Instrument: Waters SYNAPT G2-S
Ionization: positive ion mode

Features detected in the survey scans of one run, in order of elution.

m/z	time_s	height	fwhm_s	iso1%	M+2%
429.2383	427	1.4e3	42	-	-
326.3782	427	1.3e3	92	-	-
141.0407	427	1.2e3	17	-	-
356.0697	427	9.3e2	62	-	-
154.0843	427	8.3e2	41	-	-
344.0657	431	7.8e3	17	-	-
350.2175	431	4.1e3	12	-	-
297.1782	431	3.5e3	21	-	-
102.0549	431	2.5e3	33	-	-
640.2685	436	2.8e3	34	-	-
328.0372	436	1.1e3	22	-	-
220.1689	436	9.2e2	22	-	-
142.0864	436	8.7e2	38	-	-
132.1019	439	8.4e3	20	7	-
323.0572	439	4.3e3	12	-	-
344.0356	439	4.0e3	12	-	-
159.0652	439	3.2e3	20	-	-
223.1070	439	3.2e3	16	-	-
174.0393	439	2.8e3	16	-	-
241.1726	439	1.1e3	16	-	-
624.2746	439	7.8e2	34	-	-
622.2615	439	7.8e2	25	-	-
235.1648	444	6.9e3	16	-	-
213.1575	444	2.2e3	16	-	-
134.1175	448	5.3e3	58	-	-
181.0969	448	2.0e3	12	-	-
256.9645	448	1.7e3	25	-	-
176.8753	448	1.4e3	20	-	-
160.9011	448	9.3e2	29	-	-
512.7821	448	9.3e2	29	-	-
269.1613	448	6.9e2	24	-	-
541.2503	448	4.3e2	25	-	-
238.0934	451	4.6e3	12	-	-
196.0828	451	4.5e3	12	-	-
220.0828	451	2.9e3	12	-	-
357.2773	451	2.6e3	17	-	-
836.2386	451	1.3e3	32	-	-
761.2251	451	1.1e3	25	-	-
303.2289	451	1.1e3	32	-	-
593.3027	451	8.3e2	25	-	-
593.3184	451	4.2e2	33	-	-
433.2467	468	7.0e3	13	-	-
795.0551	468	4.7e3	16	-	-
303.2319	468	2.6e3	20	-	-
316.2321	468	1.0e3	17	-	-
791.0424	473	7.5e3	20	-	-
273.0177	473	7.1e3	16	-	-
523.0447	473	7.0e3	16	-	-
664.0304	473	7.0e3	16	-	-
148.0040	473	5.0e3	16	-	-
244.1113	473	4.4e3	16	-	-
318.1907	473	4.2e3	16	-	-
541.0152	473	3.9e3	24	-	-
640.2687	473	2.0e3	17	-	-
635.3265	473	7.5e2	16	-	-
208.1695	476	5.3e3	29	12	-
634.3115	476	3.7e3	29	-	-
290.2066	476	1.7e3	34	-	-
272.1969	476	1.5e3	33	-	-
264.1228	476	1.1e3	20	-	-
703.9778	476	1.1e3	33	-	-
203.0911	476	8.4e2	17	-	-
327.1984	476	6.0e2	32	-	-
181.1694	476	5.9e2	34	-	-
590.3224	476	5.5e2	20	-	-
157.0973	480	7.5e3	16	-	-
444.1609	480	6.6e3	16	-	-
282.0666	480	5.1e3	12	-	-
219.0178	480	1.8e3	21	-	-
260.0739	480	1.4e3	21	-	-
721.5032	480	8.9e2	21	-	-
786.5961	480	5.8e2	37	-	-
282.1543	485	4.7e3	22	-	-
674.8690	485	3.5e3	17	-	-
366.9001	485	2.8e3	33	-	-
158.9967	485	2.2e3	21	-	-
305.1238	485	2.0e3	12	-	-
497.9224	485	1.4e3	21	-	-
374.0421	485	1.1e3	21	-	-
233.0629	489	8.0e3	29	-	-
348.9296	489	7.7e3	26	-	-
511.8982	489	5.9e3	21	-	-
658.8949	489	4.6e3	17	-	-
495.9244	489	4.5e3	21	-	-
636.9033	489	4.0e3	21	-	-
174.1120	489	3.4e3	21	-	-
203.9315	489	2.9e3	26	-	-
783.9009	489	2.4e3	21	-	-
479.9513	489	2.3e3	21	-	-
513.8949	489	2.1e3	17	-	-
457.9602	489	1.8e3	26	-	-
767.9262	489	1.5e3	17	-	-
745.9431	489	1.4e3	21	-	-
409.1820	489	1.1e3	33	-	-
470.0472	489	7.0e2	17	-	-
185.9595	493	7.5e3	33	-	-
332.9560	493	4.8e3	26	-	-
261.0481	493	4.8e3	17	-	-
473.9339	493	4.7e3	33	-	-
345.0410	493	4.7e3	17	-	-
281.0495	493	4.6e3	22	-	-
489.9081	493	4.1e3	26	-	-
435.9795	493	3.9e3	38	-	-
833.0083	493	3.6e3	50	-	-
245.0741	493	3.5e3	12	-	-
169.9858	493	3.3e3	50	-	-
848.9801	493	3.2e3	42	-	-
641.2902	493	3.0e3	26	-	-
284.3306	493	2.6e3	109	-	-
620.9306	493	2.5e3	21	-	-
598.9468	493	1.9e3	26	-	-
350.9275	493	1.7e3	21	-	-
164.1280	493	1.6e3	17	-	-
835.0062	493	1.5e3	17	-	-
541.2361	493	1.4e3	17	-	-
365.1563	493	1.3e3	58	-	-
491.9064	493	1.2e3	21	-	-
316.9815	493	1.1e3	29	-	-
187.9572	493	1.0e3	17	-	-
558.2921	493	9.6e2	17	-	-
582.9761	493	9.6e2	38	-	-
521.1760	497	8.0e3	21	-	-
609.3006	497	6.5e3	14	39	-
134.1176	497	4.7e3	29	-	-
451.9527	497	4.0e3	37	-	-
346.0464	497	3.6e3	17	-	-
593.3298	497	3.4e3	21	-	-
326.9407	497	3.0e3	37	-	-
387.2700	497	2.1e3	17	-	-
247.0511	497	1.6e3	21	-	-
294.9993	497	1.5e3	29	-	-
453.9499	497	1.2e3	22	-	-
421.1831	502	5.7e3	26	-	-
255.1447	502	4.6e3	21	-	-
308.2177	502	4.5e3	33	-	-
833.2380	502	4.5e3	41	78	-
760.2173	502	3.8e3	41	-	-
826.9990	502	3.5e3	21	-	-
310.9672	502	3.0e3	33	-	-
701.9810	502	2.7e3	37	-	-
319.1400	502	1.8e3	24	-	-
129.1389	502	1.5e3	17	-	-
112.1122	502	1.1e3	29	-	-
791.0420	506	8.5e3	17	-	-
148.0040	506	7.6e3	17	-	-
664.0291	506	7.1e3	21	-	-
212.1280	506	7.1e3	21	-	-
505.7736	506	4.8e3	35	59	-
128.0176	506	4.0e3	16	-	-
171.1492	506	3.8e3	42	-	-
411.1628	506	3.7e3	51	-	-
188.1758	506	2.7e3	24	-	-
100.0759	506	2.6e3	12	-	-
166.0863	506	2.5e3	21	-	-
298.1866	506	2.5e3	21	-	-
428.2853	506	2.3e3	35	-	-
542.1644	506	2.2e3	17	-	-
194.1171	506	1.8e3	21	-	-
496.3379	509	8.4e3	33	28	-
482.1991	509	6.9e3	21	-	-
188.0918	509	6.7e3	25	-	-
341.1216	509	5.4e3	21	-	-
569.2026	509	5.2e3	12	-	-
423.2334	509	5.0e3	30	-	-
415.1582	509	4.6e3	12	-	-
292.1177	509	4.5e3	33	-	-
492.2206	509	3.8e3	12	-	-
512.2088	509	3.7e3	21	-	-
444.2431	509	3.3e3	21	-	-
426.1739	509	3.2e3	37	-	-
452.1882	509	3.1e3	21	-	-
520.3367	509	2.9e3	51	-	-
674.2957	509	2.9e3	21	-	-
466.2256	509	2.6e3	25	-	-
524.3681	509	2.6e3	38	-	-
405.2115	509	2.6e3	12	-	-
522.3527	509	2.5e3	21	-	-
544.3372	509	2.5e3	30	-	-
737.4145	509	2.5e3	35	-	-
385.1466	509	2.4e3	38	-	-
381.1531	509	2.1e3	21	-	-
349.1386	509	1.9e3	21	-	-
797.4166	514	7.4e3	17	-	-
835.3725	514	5.4e3	17	-	-
255.0918	514	5.1e3	51	-	-
130.0499	514	5.1e3	47	-	-
359.2634	514	4.8e3	21	-	-
355.1579	514	3.6e3	21	-	-
551.3158	514	3.6e3	17	-	-
217.1187	514	3.1e3	42	-	-
568.3368	514	2.7e3	25	-	-
583.2414	514	2.6e3	21	-	-
470.2597	514	2.1e3	17	-	-
243.0948	514	2.1e3	42	-	-
212.1044	518	7.2e3	17	-	-
412.1587	518	4.5e3	26	-	-
456.1838	518	3.5e3	21	-	-
209.0913	518	3.4e3	25	-	-
430.3009	523	8.6e3	17	-	-
291.0690	523	7.0e3	22	-	-
367.1376	523	5.4e3	17	-	-
534.2940	523	5.2e3	26	-	-
404.2853	523	4.3e3	30	-	-
159.0276	523	3.8e3	17	-	-
311.1314	523	3.6e3	30	-	-
220.1173	523	3.3e3	33	-	-
396.1847	523	3.3e3	17	-	-
385.1112	523	2.7e3	21	-	-
126.0549	523	2.6e3	26	-	-
140.0693	523	2.4e3	25	-	-
395.1906	527	8.0e3	14	-	-
227.1132	527	6.2e3	12	-	-
130.0862	527	4.8e3	38	-	-
158.1289	527	4.7e3	17	-	-
539.2215	527	4.5e3	22	-	-
240.2320	527	4.5e3	63	-	-
518.3187	527	4.1e3	30	-	-
196.0960	527	3.5e3	35	-	-
567.3843	532	6.9e3	21	-	-
249.1338	532	3.6e3	37	-	-
192.1226	532	3.3e3	55	-	-
280.0957	532	2.3e3	38	-	-
268.2628	532	2.0e3	51	-	-
611.1829	532	1.8e3	51	-	-
370.0994	536	6.9e3	21	-	-
100.0216	536	6.1e3	12	-	-
328.1081	536	4.4e3	16	-	-
712.2548	536	3.8e3	30	-	-
165.9911	536	3.1e3	16	-	-
125.0169	536	2.2e3	16	-	-
451.1330	539	3.7e3	16	-	-
290.0329	539	3.2e3	16	-	-
684.2002	544	7.6e3	38	-	-
731.3946	544	5.9e3	21	137	-
239.1142	544	5.8e3	21	-	-
194.1538	544	1.7e3	21	-	-
612.1806	544	1.3e3	33	-	-
240.2686	544	1.0e3	30	-	-
685.2005	548	5.5e3	38	-	-
208.1693	548	5.3e3	25	-	-
283.1218	548	4.9e3	17	-	-
213.1234	548	4.7e3	47	-	-
686.1981	548	4.7e3	38	-	-
492.2571	548	4.4e3	21	-	-
310.1753	548	3.4e3	17	-	-
355.0690	548	3.3e3	21	-	-
235.1186	548	3.1e3	21	-	-
281.0507	548	2.9e3	21	-	-
104.1071	548	2.6e3	30	-	-
341.0171	548	1.9e3	21	-	-
169.1332	548	1.9e3	21	-	-
226.1804	548	1.6e3	21	-	-
195.9941	553	6.2e3	17	-	-
246.9325	553	5.0e3	21	-	-
307.0437	553	2.7e3	17	-	-
222.0456	553	2.7e3	21	-	-
701.4045	553	2.1e3	26	-	-
348.0701	553	1.2e3	26	-	-
334.3376	553	1.2e3	33	-	-
779.1485	557	4.0e3	16	-	-
381.2502	557	3.8e3	33	-	-
780.1488	557	3.3e3	12	-	-
781.1455	557	2.9e3	16	-	-
409.2803	557	2.0e3	25	-	-
365.1565	557	1.6e3	16	-	-
241.0946	562	7.2e3	12	-	-
280.0093	562	6.2e3	26	-	-
156.0422	562	3.6e3	38	-	-
160.9012	562	1.7e3	59	-	-
190.8909	565	7.6e3	21	-	-
608.6358	565	2.0e3	33	-	-
310.0186	569	8.3e3	12	-	-
163.9778	569	7.7e3	17	-	-
407.2040	569	4.5e3	30	-	-
627.8210	574	8.2e3	14	-	-
249.0030	574	7.7e3	17	-	-
846.6010	574	7.2e3	26	-	-
748.6261	574	7.2e3	30	-	-
528.7689	574	4.7e3	26	-	-
767.7358	574	4.7e3	17	-	-
531.8424	574	4.5e3	14	-	-
222.8231	574	3.0e3	35	-	-
824.6445	574	2.3e3	38	-	-
848.5977	574	2.0e3	25	-	-
224.8206	574	1.8e3	35	-	-
834.6893	578	4.1e3	21	-	-
351.0678	578	3.5e3	17	-	-
637.7420	583	7.5e3	12	-	-
735.7183	583	6.8e3	12	-	-
793.6841	583	4.0e3	17	-	-
696.7868	583	2.7e3	25	-	-
246.0035	583	2.7e3	17	-	-
612.7134	583	2.6e3	26	-	-
786.7063	583	2.0e3	21	-	-
316.7847	586	8.6e3	38	-	-
566.7057	586	8.5e3	33	-	-
746.6283	586	8.4e3	33	-	-
844.6066	586	8.1e3	26	-	-
468.7293	586	7.5e3	38	-	-
764.6576	586	6.9e3	26	-	-
664.6819	586	5.5e3	30	-	-
648.6508	586	5.5e3	33	-	-
568.7042	586	5.3e3	38	-	-
430.7932	586	4.3e3	30	-	-
552.6725	586	4.3e3	38	-	-
470.7269	586	4.1e3	33	-	-
704.6176	586	3.7e3	33	-	-
666.6810	586	3.6e3	30	-	-
650.6510	586	3.5e3	30	-	-
802.5932	586	3.5e3	26	-	-
786.5649	586	2.9e3	33	-	-
788.5612	586	2.8e3	33	-	-
706.6169	586	2.5e3	30	-	-
416.7594	586	1.8e3	26	-	-
374.7492	586	1.2e3	30	-	-
454.6962	591	8.4e3	16	-	-
359.9906	591	8.0e3	21	-	-
508.6642	591	6.7e3	16	-	-
372.7509	591	6.2e3	42	-	-
606.6402	591	4.8e3	38	-	-
510.6625	591	4.0e3	30	-	-
646.5757	591	3.3e3	21	-	-
728.5220	591	3.0e3	21	-	-
690.5842	591	2.8e3	33	-	-
239.9490	591	2.7e3	17	-	-
744.5534	591	2.6e3	33	-	-
834.3586	595	6.1e3	16	-	-
705.1317	595	1.8e3	16	-	-
369.2484	598	7.2e3	42	23	-
236.0586	598	6.9e3	12	-	-
320.0734	598	6.7e3	16	-	-
190.1437	598	6.5e3	17	-	-
358.0292	598	4.9e3	16	-	-
176.9345	598	4.7e3	16	-	-
170.0925	598	3.3e3	54	-	-
780.1461	598	2.4e3	16	-	-
409.1816	598	1.6e3	33	-	-
754.7800	603	7.4e3	17	95	-
262.1280	603	7.2e3	26	-	-
284.0794	603	3.6e3	30	-	-
178.1074	603	3.4e3	30	-	-
381.2502	603	3.2e3	33	-	-
118.0864	603	2.9e3	63	-	-
307.0433	603	2.8e3	42	-	-
355.0688	603	2.8e3	75	-	-
510.1932	603	2.7e3	26	-	-
192.1228	603	2.2e3	46	-	-
241.1542	603	2.2e3	33	-	-
334.3378	603	1.1e3	16	-	-
735.7970	607	2.8e3	21	92	-
620.2205	607	2.2e3	26	-	-
534.2931	607	2.1e3	42	-	-
823.3936	607	1.4e3	35	-	-
585.1386	612	6.4e3	17	-	-
836.3503	612	3.9e3	12	-	-
230.0956	612	3.1e3	17	-	-
229.1179	616	7.3e3	16	-	-
742.3311	616	6.0e3	33	-	-
216.1229	616	4.8e3	17	-	-
102.0550	616	4.7e3	21	-	-
538.2059	616	4.0e3	26	-	-
527.2438	616	3.4e3	21	-	-
184.0911	616	2.6e3	59	-	-
357.2485	616	2.2e3	33	-	-
429.0860	616	1.8e3	33	-	-
781.3469	616	1.7e3	33	-	-
308.2174	616	1.4e3	47	-	-
124.0870	621	4.3e3	47	-	-
265.1115	621	3.9e3	38	-	-
246.1811	621	3.8e3	30	-	-
610.1816	621	3.4e3	77	-	-
832.4018	621	2.7e3	21	-	-
239.1145	621	1.6e3	42	-	-
701.4055	621	1.3e3	33	-	-
144.1018	624	7.4e3	30	-	-
329.0739	624	5.8e3	21	-	-
246.0974	624	4.7e3	21	-	-
682.3854	624	4.0e3	16	-	-
208.1694	624	3.4e3	59	-	-
761.2171	624	3.3e3	38	-	-
122.0712	624	2.5e3	25	-	-
116.0705	624	2.2e3	59	-	-
170.0808	624	2.0e3	42	-	-
416.2595	624	2.0e3	35	-	-
761.3850	624	1.6e3	25	-	-
144.0480	624	1.6e3	47	-	-
832.2376	628	7.2e3	35	83	75
686.1975	628	3.7e3	72	52	-
330.0581	628	2.3e3	17	-	-
281.0506	628	2.0e3	72	-	-
687.1971	628	1.9e3	75	-	-
824.8318	628	1.8e3	25	-	-
341.0177	628	1.4e3	47	-	-
213.1231	633	6.5e3	42	-	-
750.2409	633	6.3e3	17	-	-
216.0866	633	4.5e3	35	-	-
371.2384	633	4.1e3	17	-	-
240.2318	633	4.0e3	54	-	-
268.0511	633	4.0e3	38	-	-
356.0837	633	3.4e3	26	-	-
